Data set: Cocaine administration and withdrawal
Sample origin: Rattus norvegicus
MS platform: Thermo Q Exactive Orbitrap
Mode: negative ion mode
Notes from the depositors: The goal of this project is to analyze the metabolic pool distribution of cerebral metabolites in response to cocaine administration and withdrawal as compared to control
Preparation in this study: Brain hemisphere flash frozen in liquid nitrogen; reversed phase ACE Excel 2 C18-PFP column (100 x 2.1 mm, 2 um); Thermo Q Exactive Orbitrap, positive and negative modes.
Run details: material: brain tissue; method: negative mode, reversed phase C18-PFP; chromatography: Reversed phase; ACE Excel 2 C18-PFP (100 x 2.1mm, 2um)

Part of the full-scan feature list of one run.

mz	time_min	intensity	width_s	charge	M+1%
404.2	0.55	6.5e3	2	1	34
205.1	0.55	2.7e4	2	1	16
191.0	0.55	1.1e4	2	1	18
276.1	0.55	5.6e3	2	-	-
237.1	0.55	5.2e3	2	-	-
579.1	0.56	1.3e4	3	-	-
303.1	0.57	1.9e4	2	1	22
133.0	0.59	3.3e4	4	-	-
518.9	0.59	2.0e4	3	-	-
169.0	0.59	7.1e3	4	-	-
472.0	0.60	3.1e4	2	-	-
562.6	0.60	2.9e4	3	-	-
552.6	0.60	2.7e4	2	-	-
115.0	0.60	2.6e4	3	-	-
586.5	0.60	1.9e4	3	-	-
327.0	0.60	1.9e4	2	-	-
560.0	0.60	1.7e4	2	-	-
294.9	0.60	1.3e4	2	-	-
153.0	0.60	1.3e4	3	-	-
425.0	0.60	9.7e3	3	-	-
590.0	0.60	6.1e3	3	-	-
139.2	0.60	5.7e3	1	-	-
229.0	0.60	3.0e4	2	-	-
319.1	0.60	2.1e4	3	-	-
593.6	0.60	2.0e4	2	-	-
484.8	0.60	1.8e4	2	1	28
424.7	0.60	1.2e4	2	-	-
538.8	0.60	8.9e3	3	-	-
660.5	0.60	8.7e3	2	-	-
116.1	0.60	5.3e3	3	-	-
433.8	0.61	2.9e4	2	-	-
573.7	0.61	2.5e4	1	-	-
582.8	0.61	2.2e4	3	-	-
436.9	0.61	1.4e4	2	-	-
488.0	0.61	1.4e4	2	-	-
605.6	0.61	1.4e4	2	-	-
703.2	0.61	1.1e4	3	-	-
852.7	0.61	7.9e3	2	-	-
447.8	0.61	7.1e3	2	-	-
949.6	0.61	6.7e3	3	-	-
